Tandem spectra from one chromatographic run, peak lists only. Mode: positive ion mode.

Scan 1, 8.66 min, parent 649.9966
99.0792  9; 100.1107  16
102.0661  57; 117.0904  18
124.0796  55; 133.0852  100
144.0764  18; 146.0928  38
155.0985  20; 156.1015  15
166.0900  18; 168.1065  18
177.1121  47; 188.1028  14
190.1199  10; 199.1245  14
221.1386  19; 265.1644  8
326.2441  13; 340.2592  27
354.2749  18; 368.2894  8

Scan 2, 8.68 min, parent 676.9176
99.0791  8; 100.1108  10
102.0663  63; 115.0750  7
117.0900  16; 124.0798  57
131.0696  9; 133.0855  100
144.0764  23; 146.0933  25
155.0986  18; 157.1228  7
166.0901  15; 168.1068  17
177.1124  36; 188.1028  12
199.1251  6; 210.1167  6
221.1384  9; 232.1292  8
326.2440  17; 439.3259  6

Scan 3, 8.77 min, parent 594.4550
99.0790  8; 102.0661  66
111.0714  6; 113.0576  4
115.0743  5; 117.0901  11
124.0798  57; 131.0696  6
133.0853  100; 134.0884  5
144.0760  12; 146.0932  28
155.0983  16; 157.1216  4
166.0893  10; 168.1068  7
177.1120  34; 188.1024  6
190.1185  3; 199.1252  3
221.1382  7; 328.1864  4

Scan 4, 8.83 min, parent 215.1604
114.0353  15; 114.0923  22
115.0519  13; 115.0929  15
121.0066  16; 127.1297  13
128.0681  15; 134.9531  23
135.9911  14; 148.9309  14
153.0639  14; 164.0653  14
165.0708  16; 166.1227  16
166.1372  15; 183.1448  14
186.0196  14; 189.0719  14
190.0752  31; 191.0840  100
192.0925  27; 211.1483  14

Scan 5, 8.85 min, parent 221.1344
99.0791  10; 102.9116  5
103.0037  7; 110.0174  6
116.9668  6; 132.0586  6
134.9556  33; 135.0414  5
136.9575  6; 139.9391  5
146.0992  6; 154.0574  7
163.1225  5; 165.0685  11
189.0697  11; 190.0736  16
191.0856  100; 192.0927  44
193.0943  6; 203.0841  9
204.0299  6; 204.0930  8

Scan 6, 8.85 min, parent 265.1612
103.0532  3; 104.0490  7
105.0331  8; 105.0678  3
106.0635  8; 115.0532  100
116.0564  12; 130.0645  9
134.9561  6; 158.0594  9
165.0699  6; 168.0428  4
178.0777  34; 179.0778  3
191.0850  33; 192.0899  9
193.1007  18; 194.1029  3
202.0781  4; 203.0844  3
219.0801  13; 220.0857  6

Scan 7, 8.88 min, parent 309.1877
95.0842  60; 100.1095  52
127.0520  29; 127.1109  29
127.9931  25; 128.0568  24
129.1004  27; 131.0479  24
136.9737  100; 139.0561  29
142.0323  32; 143.0469  25
154.9832  35; 167.0605  87
170.1549  27; 185.0725  35
187.0389  49; 191.0867  24
200.0523  42; 219.0838  35
220.0801  27; 277.1463  26

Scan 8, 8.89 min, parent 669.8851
102.0662  50; 117.0903  21
124.0799  62; 129.1018  21
133.0850  100; 144.0763  20
146.0928  37; 155.0986  24
166.0900  19; 168.1068  20
177.1119  57; 190.1197  14
200.1281  20; 221.1377  25
239.1393  19; 257.1512  15
326.2437  18; 328.2233  26
356.2181  92; 469.3010  46
470.3044  16; 570.3296  20

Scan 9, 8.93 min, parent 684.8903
102.0664  54; 117.0904  25
124.0799  65; 133.0854  100
144.0762  16; 146.0928  31
155.0983  30; 166.0903  14
168.1071  13; 177.1127  61
188.1030  16; 199.1251  21
221.1379  28; 253.1543  25
271.1648  18; 326.2426  18
342.2393  21; 370.2333  54
371.2359  14; 483.3168  25
680.8741  12; 681.3768  12

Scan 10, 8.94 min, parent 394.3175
95.0845  3; 100.1108  100
101.1149  5; 114.0890  2
128.1071  3; 144.0799  9
156.1021  2; 165.1036  6
171.1529  5; 195.0621  7
213.1956  5; 223.0930  7
224.1637  8; 234.9028  2
241.1915  4; 281.0999  6
309.1307  14; 310.1354  3
368.2916  8; 369.2950  2

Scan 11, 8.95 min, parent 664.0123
100.1109  100; 102.0661  53
117.0900  20; 124.0798  48
128.1058  50; 133.0853  94
144.0760  20; 146.0933  26
155.0986  15; 156.1014  73
166.0900  17; 177.1119  40
199.1802  10; 224.1643  27
225.1234  15; 227.1752  12
283.2005  10; 340.2588  30
342.2014  15; 354.2749  40
368.2906  19; 481.3752  11

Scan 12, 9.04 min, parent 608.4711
99.0795  8; 100.1105  4
102.0662  74; 111.0721  5
113.0586  4; 115.0744  7
117.0899  13; 124.0797  58
129.1016  4; 131.0697  5
133.0854  100; 134.0888  5
144.0766  18; 146.0935  28
155.0982  13; 157.1219  6
166.0897  13; 168.1070  9
177.1125  32; 188.1028  8
210.1163  5; 221.1380  8

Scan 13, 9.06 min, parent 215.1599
96.0408  12; 98.0614  18
99.0621  11; 101.0360  15
103.0532  13; 108.0112  14
111.0664  14; 114.9736  16
117.9760  12; 118.0271  12
123.0043  12; 138.1255  13
139.1356  15; 154.0688  12
155.0759  13; 157.0154  14
165.0700  27; 166.1219  12
168.9462  22; 190.0752  19
191.0854  100; 192.0933  29

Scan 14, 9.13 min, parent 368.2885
100.1109  100; 107.0483  38
129.1020  17; 130.0638  10
143.1156  15; 199.1814  15
241.1881  11; 266.1270  10
297.1412  12; 304.7410  14
305.2406  14; 306.1424  21
315.6619  12; 328.6609  30
329.6593  47; 330.1678  9
330.6578  18; 337.6646  11
338.6662  36; 339.1674  11
339.6635  26; 354.2758  25

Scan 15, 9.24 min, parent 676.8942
99.0792  17; 102.0662  41
117.0901  20; 124.0796  51
133.0852  100; 144.0763  19
146.0933  30; 155.0986  18
157.1223  15; 166.0898  16
168.1067  14; 177.1123  49
188.1031  13; 199.1251  13
210.1165  9; 221.1386  17
253.1549  28; 271.1652  19
342.2384  14; 370.2333  43
371.2361  9; 483.3171  21

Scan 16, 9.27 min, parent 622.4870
99.0795  13; 102.0663  78
111.0717  5; 113.0586  5
115.0747  9; 117.0901  19
124.0798  67; 131.0694  8
133.0854  100; 134.0883  6
144.0762  20; 146.0931  33
155.0986  21; 157.1225  9
166.0906  14; 168.1068  10
177.1122  35; 188.1029  10
190.1190  6; 210.1163  5
221.1383  9; 232.1294  5

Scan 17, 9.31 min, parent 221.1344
105.0320  47; 105.0454  6
105.0671  8; 115.0552  14
121.0637  11; 125.0182  6
132.9727  8; 133.0290  9
134.9546  19; 135.0449  8
160.9785  7; 164.9638  13
165.0667  12; 166.9604  6
171.9984  7; 178.0778  10
189.0715  14; 190.0785  9
191.0858  100; 192.0922  29
204.0874  10; 208.0342  7

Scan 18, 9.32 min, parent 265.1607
95.0841  23; 103.0544  21
105.0674  17; 107.0523  18
115.0550  18; 118.9236  20
130.0644  61; 133.0311  23
134.9785  24; 148.9638  19
157.0741  100; 157.0886  29
167.9493  18; 175.0305  20
176.0502  20; 184.1452  31
184.9499  21; 191.0838  49
192.0928  51; 202.0805  34
203.0861  28; 220.0865  48

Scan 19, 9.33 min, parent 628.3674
99.0795  7; 102.0663  55
115.0736  7; 117.0898  26
124.0797  53; 131.0695  8
133.0853  100; 144.0762  16
146.0930  39; 155.0981  28
166.0900  18; 168.1066  17
177.1120  52; 188.1026  12
190.1196  9; 199.1248  13
210.1151  7; 221.1382  16
232.1295  8; 254.1418  9
624.3517  11; 624.8524  8

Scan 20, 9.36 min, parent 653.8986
99.0789  7; 102.0662  61
117.0899  21; 124.0800  61
133.0854  100; 144.0762  16
146.0934  33; 155.0980  24
166.0903  14; 168.1065  17
177.1123  46; 188.1032  12
190.1202  10; 199.1251  14
210.1156  8; 221.1380  17
225.1231  14; 243.1354  10
265.1643  8; 314.2056  10
342.2026  27; 455.2857  15

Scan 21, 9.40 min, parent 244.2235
95.0849  100; 96.0868  19
98.0579  46; 103.0509  42
107.0843  22; 108.0426  18
109.0618  18; 109.0982  48
114.0463  24; 115.0522  20
120.0797  79; 130.0829  19
136.9670  22; 141.0094  20
153.8941  18; 154.0733  65
160.9514  18; 168.0551  25
191.0829  27; 220.0850  19
226.2181  89; 227.1997  23

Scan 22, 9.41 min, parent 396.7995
95.0584  20; 100.1095  21
114.0898  7; 115.0526  10
119.0850  9; 129.0637  11
129.1022  7; 130.0483  84
147.0739  21; 159.0442  10
187.0394  13; 191.0849  9
203.0852  17; 219.0793  31
221.0925  12; 227.1738  6
231.0814  13; 265.0870  8
278.0312  6; 393.2988  100
393.3460  7; 394.3001  51

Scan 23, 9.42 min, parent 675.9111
102.0662  6; 115.0534  14
133.0850  10; 159.0439  6
187.0387  35; 191.0852  14
193.1010  8; 203.0853  33
205.1002  8; 219.0802  71
220.0840  11; 221.0953  7
231.0802  34; 232.0840  6
247.0752  13; 259.1118  8
265.0858  100; 266.0892  17
293.0806  45; 294.0840  9
339.1225  32; 340.1259  7

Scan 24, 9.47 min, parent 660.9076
102.0661  18; 117.0898  8
124.0797  17; 129.1014  22
133.0852  34; 146.0930  13
155.0980  8; 172.1327  12
177.1123  15; 200.1279  18
239.1390  22; 257.1496  12
328.2231  33; 329.1821  11
356.2177  100; 357.2205  18
469.3017  49; 470.3050  12
561.3506  23; 561.8514  11
651.9057  8; 660.9113  10

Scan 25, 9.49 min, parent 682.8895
99.0790  13; 102.0662  24
117.0899  14; 124.0794  26
133.0853  55; 144.0762  7
146.0929  16; 155.0986  12
157.1220  12; 166.0898  8
168.1066  10; 177.1124  29
188.1026  7; 221.1383  11
265.0859  8; 294.0845  7
339.1229  7; 340.1259  10
370.2339  7; 679.8843  17
680.3858  13; 682.8922  100

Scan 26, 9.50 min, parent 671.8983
99.0791  22; 102.0661  42
115.0741  9; 117.0902  23
124.0797  52; 131.0695  9
133.0852  100; 144.0763  16
146.0928  34; 155.0984  27
157.1221  18; 166.0901  17
168.1064  16; 177.1120  52
188.1029  12; 190.1198  11
199.1247  12; 210.1157  11
221.1380  17; 339.1221  10
356.2173  11; 671.8990  11

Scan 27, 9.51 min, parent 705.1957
99.0795  20; 102.0663  39
115.0745  10; 117.0901  27
124.0798  49; 131.0695  8
133.0852  100; 144.0766  16
146.0931  27; 155.0984  24
157.1221  18; 166.0892  14
168.1063  17; 177.1122  42
188.1031  9; 190.1197  10
199.1254  13; 210.1164  7
221.1384  22; 265.1639  7
702.8770  11; 703.3776  9

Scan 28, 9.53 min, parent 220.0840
115.0531  3; 165.0699  11
189.0698  15; 190.0770  14
191.0852  100; 192.0916  32
193.0960  5; 220.0878  2

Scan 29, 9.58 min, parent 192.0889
115.0531  7; 152.0615  8
163.0542  2; 164.0618  2
165.0699  51; 166.0733  6
176.0622  3; 178.0772  2
188.0614  2; 189.0697  96
190.0765  56; 192.0917  100

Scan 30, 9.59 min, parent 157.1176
95.0505  4; 96.0432  10
98.0146  5; 105.0434  5
113.0687  6; 115.0538  100
116.0610  58; 117.0504  4
124.9647  6; 126.0080  4
126.0428  10; 127.0535  73
127.9537  5; 128.0605  35
129.0435  9; 129.0705  5
130.9872  5; 142.0648  7
143.0508  6; 144.0557  45
145.0648  18; 155.0603  44

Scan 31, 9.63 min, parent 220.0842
115.0534  3; 165.0704  12
189.0697  15; 190.0772  14
191.0853  100; 192.0919  36
193.0965  5; 220.0874  3

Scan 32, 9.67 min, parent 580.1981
102.0662  9; 117.0899  4
124.0800  8; 133.0854  10
146.0930  5; 155.0988  3
166.0912  2; 168.1068  2
177.1121  6; 221.1373  2
281.1174  3; 303.0993  100
304.1031  15; 321.1082  2

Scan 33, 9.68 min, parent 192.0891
98.0577  17; 103.0537  5
107.0482  10; 107.0848  7
114.0909  4; 115.0516  9
124.1111  12; 128.0600  9
131.9592  5; 131.9783  4
135.0283  4; 135.0444  22
142.0392  12; 151.0553  5
152.0643  7; 153.0622  4
165.0698  22; 169.1359  5
177.1032  4; 189.0705  72
190.0755  60; 192.0924  100

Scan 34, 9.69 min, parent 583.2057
99.0792  2; 100.1101  2
102.0662  25; 117.0904  4
124.0798  16; 133.0853  24
144.0762  5; 146.0925  6
155.0990  5; 166.0898  3
177.1114  11; 188.1030  3
220.0903  2; 221.1378  2
303.0992  100; 304.1024  22
305.1057  2

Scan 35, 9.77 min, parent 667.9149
99.0791  19; 102.0663  41
115.0739  12; 117.0900  35
124.0797  51; 131.0701  7
133.0853  100; 144.0758  16
146.0930  32; 155.0986  19
157.1222  14; 166.0896  16
168.1067  17; 177.1120  50
188.1028  14; 190.1193  8
199.1252  13; 210.1159  8
221.1383  20; 232.1297  7
265.1642  7; 370.2341  8

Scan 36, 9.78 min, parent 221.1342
95.0821  2; 102.9527  3
105.0319  3; 107.0461  3
109.0652  2; 114.0441  4
115.0567  2; 134.9554  7
140.0381  2; 142.0422  3
152.9494  2; 158.0470  3
165.0710  12; 166.0748  3
189.0707  14; 190.0770  21
191.0542  2; 191.0852  100
192.0929  44; 193.0955  5
204.0945  5; 205.0641  2

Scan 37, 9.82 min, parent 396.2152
95.0838  4; 104.0507  3
110.0589  3; 110.0711  3
127.0166  3; 145.9898  3
154.9347  2; 155.0571  2
158.9356  2; 172.0409  11
192.0939  2; 197.1381  3
205.1004  2; 209.0623  2
220.0915  4; 221.0932  2
228.0440  2; 241.0506  2
265.1777  17; 266.1802  5
394.2398  3; 396.2174  100

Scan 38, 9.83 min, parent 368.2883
100.1104  100; 101.1130  19
104.0518  39; 129.0533  18
143.1166  39; 150.0572  48
158.1403  23; 181.0370  19
195.0600  18; 195.1765  19
212.0647  20; 213.1578  25
224.1631  28; 235.1106  23
241.1953  20; 260.1959  45
303.1804  24; 304.7401  19
305.2444  23; 349.9356  21
355.2714  21; 360.2871  20

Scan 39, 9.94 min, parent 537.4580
100.1108  38; 102.0661  71
111.0734  8; 115.0738  9
117.0897  10; 124.0802  35
129.1012  27; 130.0858  64
131.0885  11; 133.0851  46
144.0754  15; 146.0933  26
147.1123  100; 148.1157  16
155.0988  10; 166.0893  15
168.1078  8; 177.1110  21
241.1892  10; 280.2257  69
281.2272  18; 366.3351  23

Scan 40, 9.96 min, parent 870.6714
100.1107  63; 101.1141  3
156.1013  3; 213.1959  7
224.1643  20; 225.1670  3
241.1911  14; 368.2903  100
369.2937  21; 370.2969  3
495.3897  38; 496.3925  10
497.3946  2; 622.4883  11
623.4913  5; 749.5871  3

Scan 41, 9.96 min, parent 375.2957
95.0843  17; 100.1106  60
101.1155  6; 104.0520  42
105.0553  6; 109.1000  19
128.1066  12; 133.0306  35
150.0577  100; 151.0627  9
165.1630  8; 189.1629  9
224.2005  10; 241.1913  6
248.1989  29; 308.2229  16
311.7481  15; 312.2520  8
326.2310  6; 356.2259  18
368.2890  14; 369.2952  6

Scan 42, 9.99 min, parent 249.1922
95.0851  19; 98.0028  21
100.1109  100; 104.0505  19
105.0318  37; 105.0682  46
115.0530  44; 116.0660  22
118.0719  24; 131.0481  26
140.0000  21; 140.0640  20
141.9792  20; 142.0420  19
143.0486  20; 149.1297  20
153.8908  37; 153.9595  20
191.0861  96; 192.0911  37
202.0776  59; 220.0891  25

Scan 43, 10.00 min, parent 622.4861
99.0791  11; 102.0662  72
113.0589  6; 115.0735  8
117.0901  21; 124.0797  62
131.0700  7; 133.0850  100
134.0885  7; 144.0763  15
146.0930  27; 155.0986  13
157.1217  8; 166.0899  13
168.1071  11; 177.1123  33
188.1028  7; 190.1189  5
199.1244  5; 210.1162  5
221.1380  8; 232.1289  5

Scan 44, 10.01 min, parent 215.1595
95.0278  5; 98.0586  8
111.0412  5; 112.9994  5
115.0504  6; 124.9643  5
127.0549  5; 130.0662  7
132.9689  5; 133.9265  5
138.1268  7; 145.0600  5
165.0682  12; 167.0583  6
168.1506  6; 184.0566  6
189.0704  11; 190.0788  12
191.0851  100; 192.0925  32
193.0994  6; 211.1455  6

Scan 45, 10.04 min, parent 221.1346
96.9358  4; 103.0231  4
103.9021  4; 105.0325  3
107.9257  3; 113.0589  3
130.0382  4; 134.9551  7
141.9734  3; 142.0401  6
142.0521  5; 144.0803  4
147.0773  4; 152.0646  4
165.0684  7; 189.0697  20
190.0765  14; 191.0856  100
192.0915  18; 193.0980  4
202.0776  6; 219.0797  6

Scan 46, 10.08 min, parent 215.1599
96.0804  8; 98.0590  19
100.0238  11; 114.0893  6
128.0625  6; 129.9460  9
131.0557  7; 137.9273  6
138.1112  9; 139.1217  6
140.9956  7; 142.0457  6
152.9862  9; 154.0733  8
156.0658  9; 165.0739  10
189.0670  10; 190.0801  6
191.0868  100; 192.0927  29
193.0949  6; 202.0757  6

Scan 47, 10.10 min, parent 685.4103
99.0794  5; 102.0661  73
115.0742  9; 117.0902  33
124.0797  66; 131.0704  9
133.0854  100; 134.0887  7
144.0763  22; 146.0933  36
155.0992  18; 166.0897  22
168.1073  13; 177.1122  47
182.1179  6; 188.1037  12
210.1166  7; 221.1388  10
232.1287  7; 253.1549  11
267.1708  9; 370.2326  6

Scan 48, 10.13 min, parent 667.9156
99.0791  8; 102.0663  54
117.0902  28; 124.0798  51
133.0853  100; 134.0884  8
144.0759  17; 146.0931  34
155.0982  21; 166.0898  11
168.1066  16; 177.1120  49
188.1028  9; 199.1248  9
221.1384  19; 253.1546  27
271.1645  16; 342.2390  13
370.2338  35; 371.2361  9
483.3177  19; 568.3583  9

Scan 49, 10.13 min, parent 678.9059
99.0791  8; 102.0662  56
115.0749  8; 117.0901  29
124.0798  54; 131.0697  9
133.0854  100; 144.0764  14
146.0930  34; 155.0984  20
166.0896  16; 168.1066  19
177.1124  51; 188.1030  10
190.1199  9; 199.1249  15
210.1165  8; 221.1382  20
232.1296  6; 243.1508  7
265.1636  9; 370.2338  7

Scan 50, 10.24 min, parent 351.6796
95.0843  57; 97.0636  3
97.1004  4; 105.0692  4
107.0847  4; 109.0999  25
119.0847  7; 121.1002  2
123.1159  12; 130.0858  4
132.1013  100; 133.1010  6
165.1643  4; 183.1744  2
189.1636  6; 207.1740  4
292.2628  3; 310.2742  2
338.2691  2

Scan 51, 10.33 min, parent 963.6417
99.0789  15; 102.0664  29
113.0589  10; 115.0740  15
117.0902  28; 124.0799  37
131.0696  11; 133.0854  100
144.0761  12; 146.0930  14
155.0986  10; 166.0905  19
168.1066  18; 177.1116  41
188.1034  14; 210.1165  10
221.1388  14; 254.1430  9
265.1661  10; 354.2777  10
608.3768  47; 609.3799  15

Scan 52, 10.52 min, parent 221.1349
95.0848  11; 96.9360  5
98.9577  5; 105.9558  5
106.9237  6; 115.0620  5
118.0640  5; 122.0273  6
124.0421  5; 130.9180  6
131.9718  5; 134.9553  12
142.0430  6; 153.1024  6
162.9481  10; 164.9635  5
165.0703  14; 167.1297  5
189.0697  16; 190.0779  10
191.0855  100; 192.0923  48

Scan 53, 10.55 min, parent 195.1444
98.0565  29; 100.0763  37
107.0466  41; 117.0688  19
117.9342  25; 124.1083  31
125.9615  14; 129.0702  14
135.0428  100; 137.0566  15
140.1056  16; 149.1073  14
152.1181  16; 154.0725  59
155.0720  25; 162.9117  16
167.0834  20; 169.9645  16
180.1046  15; 190.0777  14
191.0865  89; 192.0937  38

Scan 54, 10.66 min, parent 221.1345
102.9114  8; 104.9097  8
114.9397  8; 115.0571  8
116.0190  6; 127.9736  12
131.0304  8; 133.9573  9
134.9554  14; 136.9530  6
148.1109  6; 150.9930  6
158.0910  8; 159.0798  8
166.0821  6; 189.0715  11
190.0761  16; 191.0850  100
192.0916  24; 193.1035  6
203.0864  14; 204.0916  11

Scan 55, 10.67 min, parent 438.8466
100.1113  25; 102.0663  10
124.0798  20; 133.0849  49
143.1169  9; 146.0955  9
155.0987  14; 175.0333  12
177.1110  18; 224.1629  19
258.1866  11; 276.7092  11
329.3159  10; 333.2488  18
345.9590  9; 358.6906  10
386.2262  9; 389.2831  9
390.2823  10; 417.2754  20
435.2891  100; 436.2882  58

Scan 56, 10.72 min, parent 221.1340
96.0879  8; 97.9433  9
100.0771  9; 101.9213  17
107.0478  13; 120.0795  9
122.9414  8; 126.9694  9
127.9757  10; 130.0630  18
134.9559  18; 162.9488  13
165.0702  24; 166.0717  10
176.0616  9; 189.0702  28
190.0750  21; 191.0855  100
192.0916  30; 193.0989  8
203.0850  9; 204.0933  16

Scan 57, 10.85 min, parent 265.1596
95.0853  25; 98.9732  17
98.9843  18; 118.0733  18
125.9436  19; 126.9805  18
130.0862  16; 134.9908  19
137.0913  17; 152.0698  16
154.9856  32; 155.9521  19
162.9505  30; 179.0844  19
182.0123  19; 191.0845  53
192.0920  100; 193.0981  19
206.1084  19; 217.9546  22
220.0887  51; 249.1521  19

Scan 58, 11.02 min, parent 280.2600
95.0850  9; 105.0313  4
109.0998  8; 115.0522  5
142.0394  5; 149.0219  6
155.0592  6; 178.0769  5
190.0766  6; 191.0856  52
192.0933  100; 193.0982  9
202.0772  24; 203.0850  25
204.0919  13; 205.1013  10
206.1043  4; 219.0804  7
220.0887  94; 221.0923  16
235.1122  8; 238.2527  5

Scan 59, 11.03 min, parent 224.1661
96.0801  17; 99.0165  17
100.9409  18; 100.9885  18
103.0543  19; 106.0453  17
114.9503  16; 119.9604  49
122.0688  17; 124.0800  21
125.1183  18; 134.0617  15
141.1180  18; 148.0765  19
165.0695  21; 181.9936  16
183.1591  19; 189.0226  18
189.0682  17; 191.0861  100
192.0895  49; 196.0124  22

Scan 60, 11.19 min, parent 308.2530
105.0683  19; 111.0977  11
112.0056  18; 121.9243  12
124.9660  11; 125.0059  8
135.1173  12; 140.9720  8
142.0151  12; 142.9794  12
154.9639  12; 164.9630  10
181.0811  10; 213.0629  9
213.1476  14; 220.0870  10
250.2552  10; 266.1303  12
278.1862  9; 305.7466  17
306.2481  12; 308.2558  100

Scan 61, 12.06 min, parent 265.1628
96.0879  18; 107.0847  16
111.9686  13; 116.9076  15
116.9662  20; 121.0627  17
122.0681  12; 130.9454  14
132.0692  18; 136.1020  24
138.0902  16; 139.9984  15
157.8950  12; 162.0516  25
162.0824  13; 171.9850  16
182.0984  16; 189.1601  14
191.0886  33; 192.0937  100
220.0881  17; 248.0742  25

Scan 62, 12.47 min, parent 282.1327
191.0856  13; 192.0934  25
194.0838  6; 200.0837  13
201.0919  10; 203.0845  8
206.0854  10; 207.0911  23
208.0989  12; 209.1071  9
214.0999  28; 215.1071  22
216.1151  7; 220.0891  22
221.1074  7; 222.1155  77
223.1209  20; 229.1239  25
231.1199  24; 243.1208  15
252.1257  100; 253.1294  7

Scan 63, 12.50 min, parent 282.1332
191.0851  8; 192.0920  11
193.0797  5; 194.0883  5
200.0847  8; 201.0927  8
206.0840  8; 207.0914  23
208.0979  12; 214.0995  25
215.1064  27; 216.1111  6
220.0891  15; 221.1048  6
222.1145  53; 223.1197  16
229.1226  21; 231.1199  16
241.1225  5; 243.1201  11
252.1257  100; 253.1290  6

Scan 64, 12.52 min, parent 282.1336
191.0850  7; 192.0934  14
200.0844  11; 201.0916  6
206.0849  7; 207.0912  22
208.0981  11; 209.1059  7
214.0985  19; 215.1064  23
216.1130  6; 220.0884  12
221.1071  7; 222.1146  66
223.1203  14; 229.1229  24
231.1199  20; 234.1142  5
241.1217  6; 243.1199  10
252.1261  100; 253.1295  5

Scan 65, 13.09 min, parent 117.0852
107.0727  100

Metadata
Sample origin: Photorhabdus or Xenorhabdus
Instrument: impact
Preparation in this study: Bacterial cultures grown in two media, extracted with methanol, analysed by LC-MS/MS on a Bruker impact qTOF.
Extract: methanol
Method: Bruker impact qTOF LC-MS/MS
Material: bacterial culture extract
Dataset: PhotoXeno Thai screen
